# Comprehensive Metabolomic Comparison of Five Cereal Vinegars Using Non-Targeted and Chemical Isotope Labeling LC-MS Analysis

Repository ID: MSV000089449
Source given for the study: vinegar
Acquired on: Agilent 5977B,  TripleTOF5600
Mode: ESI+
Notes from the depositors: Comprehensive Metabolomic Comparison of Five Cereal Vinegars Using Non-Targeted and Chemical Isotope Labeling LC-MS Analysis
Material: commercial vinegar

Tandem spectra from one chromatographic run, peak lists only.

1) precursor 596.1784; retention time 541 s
147.9605; 11
160.9707; 4
161.9758; 7
165.9697; 5
175.9878; 9
176.9532; 3
178.9774; 10
191.9848; 35
209.9969; 33
211.1400; 3
221.9939; 8
226.0068; 7
237.9916; 29
358.0457; 7
358.1255; 10
368.1682; 4
370.1309; 19
386.0459; 11
386.1277; 100
414.1308; 10
432.1286; 22
578.3116; 4

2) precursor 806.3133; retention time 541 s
147.9577; 6
161.9718; 4
175.9958; 2
191.9844; 3
209.9972; 6
221.9958; 2
237.9950; 6
342.0572; 4
358.0462; 6
358.1242; 5
358.1427; 4
370.1333; 14
386.0459; 8
386.1273; 100
414.1301; 7
430.1213; 3
432.1296; 34
476.1949; 8
596.1690; 19
640.1762; 8
788.1829; 3
806.3170; 14

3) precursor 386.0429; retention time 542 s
55.9367; 5
70.0682; 4
72.0802; 2
91.0546; 5
116.0697; 8
118.0427; 7
128.0695; 9
131.9669; 4
163.9906; 8
173.9767; 2
176.9633; 7
191.9859; 100
192.9922; 5
209.9962; 50
219.9758; 7
227.1431; 4
237.9914; 16
243.1409; 4

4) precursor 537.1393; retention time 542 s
159.0106; 85
177.0210; 32
187.0091; 10
195.0390; 3
205.0183; 49
223.0260; 5
249.0951; 3
279.0669; 3
307.0536; 8
307.0736; 4
325.0739; 17
335.0571; 11
335.0772; 4
346.1261; 3
353.0693; 63
371.0780; 100
383.1466; 4

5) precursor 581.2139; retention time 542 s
159.0102; 56
177.0226; 21
183.0962; 4
187.0072; 9
205.0163; 30
249.0922; 29
267.1012; 3
307.0664; 7
323.0653; 3
325.0668; 10
325.0865; 4
335.0619; 12
353.0694; 42
369.1460; 18
369.8799; 5
371.0789; 100
397.1297; 3
397.1472; 12
415.0410; 3
415.1538; 34
563.2403; 4
581.2172; 12

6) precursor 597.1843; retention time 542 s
161.9771; 20
185.1098; 29
191.9859; 52
192.9866; 30
197.1297; 14
209.9968; 42
237.9934; 59
240.0975; 35
282.9581; 24
283.0663; 54
358.0369; 17
359.1310; 19
369.1464; 29
371.1461; 17
386.1349; 64
387.0618; 23
387.1277; 100
433.1360; 15
482.2192; 27
482.2413; 62
579.2449; 18
597.1764; 43

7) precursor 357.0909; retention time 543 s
70.0664; 15
103.0548; 6
115.0434; 5
145.0205; 42
163.0335; 100
168.0757; 6
181.0441; 58
181.0952; 8
191.0293; 11
198.0842; 12
201.0656; 6
209.0392; 8
209.0795; 8
220.0754; 6
226.1229; 6
244.0932; 6
265.0804; 5
283.0845; 23
301.0981; 10
339.0862; 5
339.1603; 7
340.1838; 5

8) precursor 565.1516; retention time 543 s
213.1252; 99
295.0613; 54
307.0597; 38
321.0807; 28
325.0685; 31
335.0933; 37
337.0810; 28
349.0759; 45
351.0822; 33
361.0708; 31
379.0871; 60
391.0833; 61
397.1009; 28
409.0950; 58
427.0992; 100
445.1210; 36
451.1158; 36
469.0962; 55
481.1185; 34
499.0971; 28
499.1318; 31
547.1622; 29

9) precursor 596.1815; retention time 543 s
147.9658; 8
160.9706; 7
164.9612; 6
175.9853; 6
178.9759; 17
191.9857; 28
207.9881; 7
209.9957; 37
219.9917; 9
221.9910; 5
225.9921; 5
237.9939; 35
264.0510; 5
336.1533; 7
358.1318; 15
370.1194; 9
370.1399; 15
386.0448; 8
386.1291; 100
414.1275; 8
432.1217; 15
432.1399; 12

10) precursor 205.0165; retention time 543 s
56.9687; 25
65.0409; 6
79.0575; 3
87.0422; 22
93.0684; 6
103.0589; 3
107.0850; 4
119.0842; 4
121.0256; 7
128.9962; 3
149.0220; 5
159.0123; 100
162.0304; 8
177.0733; 7

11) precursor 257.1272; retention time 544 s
91.0556; 9
139.0523; 15
159.0110; 34
165.0255; 12
168.0723; 12
169.0810; 15
174.0478; 8
181.0767; 9
182.0826; 25
193.0767; 50
205.0799; 49
206.0807; 100
207.0924; 83
208.0983; 12
209.1058; 47
211.0788; 9
218.0806; 11
219.0883; 25
221.1105; 27
239.1160; 92
241.1114; 31
257.1294; 20

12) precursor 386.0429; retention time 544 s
55.9372; 4
70.0662; 5
72.0829; 2
91.0548; 4
116.0707; 5
118.0389; 5
128.0720; 5
131.9658; 4
147.9576; 2
163.9939; 7
173.9754; 3
174.9811; 2
176.9615; 9
191.9864; 100
192.9942; 7
209.9980; 51
219.9819; 5
227.1417; 3
237.9918; 17
266.1068; 2
340.0495; 3
368.1545; 3

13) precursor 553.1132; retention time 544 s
174.9856; 21
191.9870; 85
192.9930; 100
193.9948; 7
209.9968; 50
211.0027; 40
219.9896; 8
237.9939; 32
238.9969; 47
255.0629; 6
299.1044; 9
306.1256; 9
341.0275; 9
341.0473; 53
349.1521; 7
358.0608; 15
359.0335; 7
359.0589; 29
386.0530; 15
387.0471; 63
517.2330; 6
536.1225; 9

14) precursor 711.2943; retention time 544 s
70.0667; 6
136.0748; 41
199.1047; 20
217.1157; 100
380.1646; 11
380.1854; 5
448.0855; 6
467.1798; 6
495.1766; 15
515.1072; 4
592.2411; 20
693.2438; 7
693.2918; 39
711.2874; 46

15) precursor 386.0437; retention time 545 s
55.9377; 3
70.0670; 4
72.0826; 3
86.0989; 2
91.0572; 4
116.0705; 3
118.0399; 3
128.0687; 3
131.9652; 2
161.9771; 2
163.9889; 5
173.9777; 3
176.9624; 7
191.9853; 100
192.9963; 2
209.9960; 49
219.9816; 4
227.1390; 2
237.9901; 14
340.1225; 2
368.2030; 2

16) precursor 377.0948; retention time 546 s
86.0981; 13
98.0631; 8
145.0267; 14
147.0185; 32
163.0310; 32
165.0278; 95
181.0451; 31
183.0401; 100
191.0270; 14
193.0230; 7
209.0400; 9
211.0341; 11
211.1398; 13
283.0862; 7
285.0872; 31
301.0922; 9
303.0854; 11
303.0957; 32
311.0963; 8
329.0982; 12
331.0760; 17
359.1390; 9

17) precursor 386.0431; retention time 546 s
55.9382; 4
70.0669; 5
86.0975; 3
91.0558; 7
118.0426; 5
128.0737; 3
131.9626; 3
147.9624; 2
163.9920; 9
173.9765; 5
174.9817; 2
176.9628; 7
187.9563; 3
191.9864; 100
192.9970; 7
194.9621; 3
208.9548; 2
209.9978; 54
219.9822; 5
237.9960; 16
340.1374; 5

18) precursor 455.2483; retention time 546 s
70.0670; 50
84.0457; 7
86.0978; 6
116.0680; 26
140.0642; 5
182.0535; 9
199.1068; 69
206.0793; 12
213.1177; 6
215.1381; 7
227.1051; 100
229.1570; 48
231.1011; 10
241.1016; 7
269.1381; 5
312.1451; 10
340.1863; 86
342.1715; 8
358.1422; 8
391.1540; 9
437.1888; 7
455.2462; 73

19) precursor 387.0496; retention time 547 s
72.0802; 5
72.9371; 4
86.0982; 8
91.0526; 8
116.0749; 5
174.9785; 8
174.9870; 18
177.9701; 4
184.0725; 4
191.9863; 27
192.9924; 100
199.1797; 6
209.9948; 15
210.9936; 9
211.0026; 6
220.9876; 15
251.0833; 4
341.0377; 4
341.0548; 6
341.1904; 9
369.1080; 5
369.1555; 8

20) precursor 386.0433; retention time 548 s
70.0638; 6
91.0547; 3
112.0742; 3
136.0772; 8
163.9881; 11
165.0572; 3
176.9672; 7
180.1099; 3
191.9839; 100
192.9849; 6
209.9960; 49
222.0984; 3
229.1444; 6
231.0963; 3
237.9941; 14
322.1806; 5
340.1771; 4
341.1959; 4
358.2090; 4
368.1471; 4
368.1752; 4
368.2204; 9

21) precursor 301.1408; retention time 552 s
69.0707; 22
70.0693; 38
84.0459; 55
84.0780; 41
86.1005; 52
124.0436; 58
128.0521; 17
137.0539; 18
142.0881; 27
144.0987; 27
147.0512; 27
148.0721; 18
151.0718; 18
183.1106; 81
197.1279; 100
199.0314; 74
227.0894; 23
239.1212; 35
255.1289; 72
283.1111; 76
283.1564; 63
285.0463; 25

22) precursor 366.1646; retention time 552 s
72.0823; 38
84.0449; 23
86.0984; 21
120.0791; 69
128.1064; 34
134.1011; 29
162.1004; 15
166.0863; 41
173.1254; 47
177.0807; 16
178.0492; 16
182.0866; 28
196.0660; 17
197.1306; 17
204.0904; 17
207.1106; 34
231.1160; 46
235.0701; 96
253.1142; 21
348.1439; 25
348.1614; 75
366.1678; 100

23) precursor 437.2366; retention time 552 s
70.0668; 26
84.0472; 7
86.0964; 13
137.0583; 26
187.1246; 7
197.1300; 8
213.1219; 100
221.1191; 8
269.0349; 21
294.1511; 10
328.0389; 10
328.0528; 11
345.0728; 13
359.1027; 11
366.2427; 13
369.0619; 10
387.0642; 22
401.0944; 9
402.0845; 26
404.0863; 12
417.0941; 18
419.2365; 14

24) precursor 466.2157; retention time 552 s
162.0429; 19
162.0597; 15
162.0977; 19
166.0993; 16
178.0897; 27
209.0812; 11
219.0297; 28
238.0939; 12
238.1097; 82
267.0110; 21
268.0192; 12
282.1373; 17
291.1611; 67
291.1776; 56
319.1465; 14
319.1642; 14
337.1794; 100
351.2065; 14
402.1503; 15
420.2208; 42
448.1997; 48
448.2395; 13

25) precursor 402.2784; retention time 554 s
72.0830; 32
86.0977; 100
87.1037; 35
147.0712; 26
152.0586; 20
155.0784; 20
163.0823; 21
169.0950; 21
174.0922; 29
185.1629; 22
186.1735; 52
190.1264; 56
193.0957; 38
213.1478; 24
222.1026; 32
235.0331; 75
236.0381; 42
251.0959; 26
259.1202; 26
259.1509; 35
330.1055; 29
340.1045; 40

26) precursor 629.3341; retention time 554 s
86.0970; 1
154.0756; 3
228.0914; 1
235.0252; 2
236.0229; 5
237.0213; 4
239.1252; 2
239.1403; 4
240.1455; 2
277.1162; 2
279.1799; 2
352.2219; 28
353.1428; 1
353.1772; 1
353.2220; 24
359.0575; 1
433.0782; 3
611.1552; 1
611.2528; 1
611.2773; 1
611.3069; 2
629.3322; 100

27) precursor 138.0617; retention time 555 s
51.0260; 17
55.0281; 18
56.9705; 23
65.0402; 54
66.0461; 71
66.0558; 22
67.0566; 54
80.0519; 38
81.0520; 22
94.0410; 53
94.0610; 23
95.0451; 44
95.0724; 24
96.0609; 18
105.0515; 25
108.0538; 44
121.0786; 33
122.0752; 100
123.0345; 40
123.0860; 87
135.0927; 21
136.0894; 49

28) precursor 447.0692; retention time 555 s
137.0596; 26
144.0981; 9
176.9599; 10
191.9799; 8
208.9811; 10
215.0831; 8
222.9641; 12
224.0966; 8
235.0272; 8
235.9752; 8
251.0034; 7
270.1391; 13
297.9827; 13
313.0085; 12
314.1477; 8
372.0353; 9
387.0446; 21
387.0680; 22
414.0294; 7
414.0432; 13
432.0327; 8
447.0655; 100

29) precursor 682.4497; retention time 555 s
72.0903; 3
177.0509; 2
239.1366; 9
240.1396; 4
277.1181; 6
279.1634; 6
279.1799; 3
285.0966; 6
330.2427; 3
352.1515; 5
352.1727; 11
352.2188; 100
352.2502; 5
353.1674; 10
353.1907; 5
353.2203; 57
353.2393; 18
358.0607; 5
406.1663; 15
646.2278; 2

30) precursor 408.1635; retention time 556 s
168.0555; 3
181.0633; 4
196.0492; 4
211.0725; 5
215.0937; 3
228.0763; 7
239.0702; 9
253.0816; 10
266.0610; 3
271.0963; 40
281.0778; 31
282.0988; 4
283.0928; 7
285.1102; 8
295.0866; 6
298.0795; 6
309.1134; 4
313.1040; 91
353.9839; 4
355.1166; 100
373.1294; 20
390.1230; 5

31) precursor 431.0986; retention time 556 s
130.9799; 3
147.9821; 4
160.9911; 10
163.0077; 4
173.9970; 5
177.9929; 8
191.0394; 4
193.0174; 4
213.1260; 4
217.0184; 5
220.0068; 17
235.0267; 100
253.0290; 3
431.0981; 25

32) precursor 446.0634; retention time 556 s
137.0624; 26
150.0674; 24
176.9594; 59
190.9770; 75
195.9823; 39
206.0005; 33
218.9976; 16
222.9703; 45
224.0116; 100
236.9801; 20
244.0967; 23
250.9930; 47
271.1575; 21
297.9950; 22
313.0122; 33
326.0063; 27
327.0371; 33
369.0482; 32
387.0463; 71
428.1490; 29
428.1753; 34
446.0691; 39

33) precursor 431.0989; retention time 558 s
70.0681; 3
86.0974; 2
118.9850; 3
130.9823; 5
132.9906; 3
160.9892; 9
163.0083; 4
173.9949; 7
177.9919; 7
185.1343; 5
191.0292; 3
192.0099; 2
193.0132; 6
201.9987; 3
213.1260; 9
215.1261; 2
217.0123; 3
220.0026; 16
235.0265; 100
253.0367; 5

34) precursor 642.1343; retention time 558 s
150.0667; 3
151.0729; 3
152.0702; 3
190.9737; 5
207.9698; 4
222.9605; 3
224.0141; 26
233.9526; 2
237.9914; 2
313.0137; 5
327.0385; 4
352.2034; 3
354.2006; 6
387.0482; 13
395.1642; 12
411.2253; 3
446.0613; 100
446.0939; 6
446.1631; 12
446.1982; 7
624.2219; 12
624.2617; 5

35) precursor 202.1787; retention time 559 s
58.0664; 6
67.0535; 3
69.0700; 3
84.0821; 14
94.0718; 7
130.0612; 30
156.1760; 100

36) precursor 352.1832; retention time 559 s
70.0703; 4
72.0810; 8
86.1001; 4
120.0826; 16
159.1133; 18
180.0975; 5
187.1147; 8
194.0773; 6
196.0933; 7
235.0222; 3
239.1304; 5
249.1570; 25
251.0022; 6
269.0166; 3
278.0232; 4
289.1450; 3
295.1603; 16
308.1338; 6
334.1640; 3
334.1769; 4
334.2195; 8
352.1808; 100

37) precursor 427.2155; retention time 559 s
70.0671; 53
86.0981; 52
116.0710; 100
120.0837; 12
155.1195; 8
168.0550; 7
178.0795; 7
181.0562; 28
201.1240; 20
217.1351; 10
218.1327; 45
229.1507; 8
245.1252; 12
266.1461; 18
284.1581; 18
314.1955; 28
330.1465; 12
355.1385; 10
383.2023; 8
392.1035; 10
409.1727; 11
427.2093; 60

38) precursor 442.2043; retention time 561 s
70.0681; 36
120.0784; 50
156.0735; 28
158.0982; 29
186.1135; 31
196.0719; 32
209.0822; 33
213.1082; 50
214.1187; 33
217.1231; 34
222.0876; 34
252.1003; 36
264.1086; 46
268.1052; 65
299.2061; 39
310.1478; 40
327.1440; 51
364.1158; 33
378.0740; 44
382.1442; 100
398.1642; 34
424.2548; 35

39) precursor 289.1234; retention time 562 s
68.0518; 14
78.0420; 10
79.0531; 16
96.0447; 24
103.0530; 31
104.0597; 18
107.0526; 11
120.0798; 19
122.0586; 16
123.0643; 44
130.0660; 14
131.0450; 11
155.0694; 12
166.0758; 8
169.0884; 10
197.1248; 11
207.1006; 14
209.1227; 23
247.0833; 10
253.1011; 27
271.1113; 100
273.1245; 13

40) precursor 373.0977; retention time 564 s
73.0501; 28
86.0963; 20
133.0149; 19
147.0594; 18
194.0922; 15
226.0910; 11
235.0243; 11
237.0907; 11
241.1191; 12
250.9685; 21
250.9845; 26
252.9656; 24
266.9977; 33
267.0704; 12
268.0013; 23
268.9955; 100
269.1138; 12
271.0818; 18
281.0860; 16
287.1717; 28
327.1850; 13
357.0666; 49

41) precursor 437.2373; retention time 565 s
70.0673; 35
84.0442; 2
86.0972; 3
116.0706; 18
144.0978; 6
197.1283; 12
213.1218; 100
225.1204; 3
239.1490; 6
241.1523; 6
300.0998; 5
322.1510; 3
322.1795; 6
338.2043; 20
378.1346; 3
419.1342; 2
419.1674; 3
419.1964; 4
419.2252; 4

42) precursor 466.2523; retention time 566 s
69.0741; 4
76.0432; 3
86.0994; 5
98.0972; 8
136.0790; 2
144.1022; 100
145.0279; 4
207.0824; 3
257.1842; 56
285.1822; 15
295.1595; 3
295.1679; 3
402.1832; 2
404.1866; 5

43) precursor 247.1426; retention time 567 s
53.0403; 13
56.9659; 9
69.0319; 10
81.0350; 100
82.9818; 6
108.0463; 7
115.0570; 7
120.0784; 10
128.0555; 4
131.0686; 6
133.0935; 15
139.0468; 6
142.0714; 6
147.0864; 10
152.1145; 4
157.0811; 6
187.1200; 23
201.1246; 7
217.0969; 7
229.1034; 25

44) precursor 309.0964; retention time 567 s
89.0411; 31
91.0573; 6
103.0575; 6
117.0336; 53
120.0801; 19
122.0686; 8
134.0310; 7
145.0297; 100
148.0705; 8
149.0633; 19
150.0166; 6
161.0632; 14
164.0369; 6
173.0541; 6
177.0548; 100
189.1016; 6
217.0480; 9
221.0468; 7
233.0769; 9
237.0929; 10
291.0752; 5
291.1715; 5

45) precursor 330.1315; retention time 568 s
72.0839; 13
121.0266; 8
130.0676; 7
134.0602; 5
146.0979; 6
164.0648; 9
164.1066; 25
171.1442; 9
172.0730; 6
176.0661; 7
192.1004; 100
216.0950; 15
216.1078; 9
218.0826; 16
258.1181; 6
262.1024; 8
284.1299; 7
284.1547; 8
286.1411; 5
312.1163; 15
312.1526; 7
330.1322; 46

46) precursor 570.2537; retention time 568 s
70.0674; 6
136.0779; 19
173.0940; 63
196.0919; 5
207.1077; 30
235.0941; 9
235.1092; 8
281.1310; 6
298.1069; 6
308.1016; 6
314.1480; 6
325.1500; 5
336.1642; 17
398.1791; 14
423.1902; 7
439.1487; 7
473.1989; 6
473.2127; 8
494.1870; 8
552.1205; 6
552.2300; 6
570.2542; 100

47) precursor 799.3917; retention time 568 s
240.0943; 13
285.1554; 15
311.1700; 10
330.1444; 5
339.1582; 21
396.1815; 12
404.2035; 5
413.2288; 6
461.2370; 11
524.2504; 24
560.2914; 26
563.2625; 5
581.2644; 39
640.2993; 11
650.2798; 14
650.3047; 7
651.2710; 8
668.2899; 40
668.3245; 9
781.3474; 11
781.3766; 34
799.3802; 100

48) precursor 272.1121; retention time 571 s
70.0673; 7
71.0689; 4
77.0420; 10
91.0526; 9
103.0543; 9
106.0446; 3
121.0649; 14
131.0483; 5
135.0797; 14
148.0536; 5
149.0633; 14
151.1205; 15
152.1259; 14
163.0777; 41
177.0529; 29
180.0981; 10
181.0796; 5
191.0709; 76
209.0802; 100
219.0628; 13
226.0774; 5
237.0737; 16

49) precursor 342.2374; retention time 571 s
70.0675; 36
86.0979; 100
116.0713; 67
128.1091; 3
187.1067; 4
192.1016; 3
199.1800; 75
227.1761; 19
229.1515; 11

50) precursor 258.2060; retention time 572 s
55.0605; 6
58.0670; 2
67.0603; 2
70.0667; 10
77.0403; 4
79.0565; 4
81.0730; 6
95.0506; 15
95.0857; 3
96.0767; 2
99.0665; 3
110.0610; 2
121.0668; 4
123.0815; 2
138.0964; 4
149.0484; 2
164.0709; 8
212.1640; 3
222.1839; 46
240.1645; 2
240.1934; 100
258.2028; 84

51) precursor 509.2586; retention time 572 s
70.0664; 6
96.0453; 12
120.0835; 7
136.0399; 40
136.0726; 13
137.0723; 7
144.1017; 43
154.0851; 6
221.1282; 100
229.1157; 40
281.1556; 8
331.0714; 11
334.2204; 22
362.1754; 6
377.1717; 12
378.1096; 21
378.1646; 12
380.2394; 15
414.2240; 33
463.2299; 30
491.1421; 7
491.2328; 41

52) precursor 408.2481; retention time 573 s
72.0800; 12
86.0989; 100
102.0606; 7
120.0837; 15
178.0879; 9
182.0505; 6
182.0781; 9
199.1793; 94
204.0985; 7
211.1054; 13
215.1445; 3
224.0490; 28
227.1718; 43
291.1317; 12
293.1217; 12
295.1642; 32
303.1217; 4
362.0950; 18
390.1288; 5
390.1504; 14
390.1832; 18
408.2474; 9

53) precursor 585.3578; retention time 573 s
70.0678; 13
72.0860; 6
86.0983; 8
127.0878; 12
155.0806; 9
169.1297; 6
185.1671; 12
213.1522; 12
215.1356; 78
270.1438; 6
272.1525; 8
272.1660; 10
327.1935; 11
353.2054; 7
371.2224; 5
373.2003; 33
373.2213; 12
468.2729; 5
567.1996; 20
567.2676; 13
567.3319; 13
585.3501; 100

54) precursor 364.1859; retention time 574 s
70.0697; 2
96.0458; 5
98.0957; 3
100.0758; 5
128.0687; 5
136.0390; 18
137.0597; 2
154.0909; 2
165.0711; 3
167.0780; 2
184.1312; 8
205.0994; 3
221.1285; 100
249.1216; 3
249.1318; 4
267.1354; 10
269.1515; 27
311.1186; 4
364.1835; 60

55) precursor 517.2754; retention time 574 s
108.0550; 2
136.1125; 5
214.1252; 2
259.1447; 100
471.2253; 3
517.2733; 15

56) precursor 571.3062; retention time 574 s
69.0720; 10
86.0960; 42
195.0693; 11
212.1021; 35
213.1134; 11
227.0975; 26
237.1058; 17
240.1006; 47
259.1385; 11
286.1339; 11
308.1436; 14
325.1945; 14
353.1786; 100
381.0793; 12
438.2728; 13
466.2560; 91
466.2922; 10
507.1717; 14
553.1888; 11
553.2187; 11
553.2628; 48
553.3149; 11

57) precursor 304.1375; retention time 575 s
70.0681; 8
85.0894; 7
88.0408; 4
100.0370; 11
110.0661; 8
128.1068; 4
138.0540; 4
156.1014; 62
157.1139; 12
172.0634; 4
197.0992; 6
198.1199; 3
199.0945; 3
200.0724; 4
202.0796; 6
212.1157; 5
215.1106; 5
230.1399; 100
255.0980; 5
258.1310; 59
276.1006; 4
286.1186; 15

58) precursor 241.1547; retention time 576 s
86.0977; 3
125.0343; 2
127.0538; 4
128.0547; 4
139.0565; 6
140.0554; 3
152.0517; 4
153.0583; 3
154.0634; 14
155.0728; 24
166.0673; 13
167.0714; 82
168.0802; 100
177.0582; 2
178.0601; 4
178.0736; 4
179.0598; 12
180.0665; 7
193.0794; 2
195.0928; 95
213.1029; 9
223.0884; 14

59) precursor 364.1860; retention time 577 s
70.0664; 3
81.0344; 2
96.0464; 5
100.0782; 3
108.0406; 4
110.0602; 3
128.0713; 3
136.0393; 20
154.0867; 2
165.0674; 3
184.1320; 6
190.0735; 2
221.1271; 100
249.1176; 9
267.1339; 7
267.1661; 3
269.1493; 32
293.1488; 4
364.1881; 62

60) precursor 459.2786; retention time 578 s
86.0973; 37
116.0719; 5
138.0567; 16
177.0582; 14
185.1634; 36
189.0545; 5
213.1650; 17
235.1033; 6
247.1297; 27
265.1090; 5
268.1157; 6
297.1159; 8
301.1788; 6
312.1451; 8
326.2436; 19
344.0562; 9
344.1360; 7
344.1581; 20
362.1686; 100
386.1959; 9
441.1725; 8
457.7578; 5

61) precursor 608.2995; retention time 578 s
70.0682; 12
120.0837; 7
145.0256; 24
164.0713; 14
177.0519; 96
203.0985; 8
217.0904; 9
225.1143; 13
271.0829; 21
273.1222; 25
274.1190; 16
277.1273; 7
293.1449; 18
309.0937; 100
338.2194; 8
376.1741; 8
441.1338; 24
443.2024; 7
459.1841; 23
544.1859; 10
590.2932; 32
608.3039; 97

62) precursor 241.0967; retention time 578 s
115.0567; 2
139.0550; 3
140.0502; 5
140.0672; 2
141.0648; 4
151.0545; 3
153.0551; 4
154.0643; 20
155.0727; 21
166.0677; 9
167.0745; 71
168.0795; 85
177.0602; 3
178.0634; 6
179.0603; 10
180.0641; 3
195.0915; 100
213.1036; 7
223.0842; 14

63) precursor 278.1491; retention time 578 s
91.0524; 12
99.0567; 18
103.0562; 9
115.0522; 10
118.0409; 14
127.0506; 11
131.0506; 8
134.0978; 46
137.0579; 19
146.0363; 18
174.0288; 24
183.1111; 34
186.1080; 12
189.0514; 100
190.0854; 13
191.0664; 13
214.1006; 11
214.1140; 13
232.0908; 8
232.1050; 8
248.0971; 12
250.1528; 50
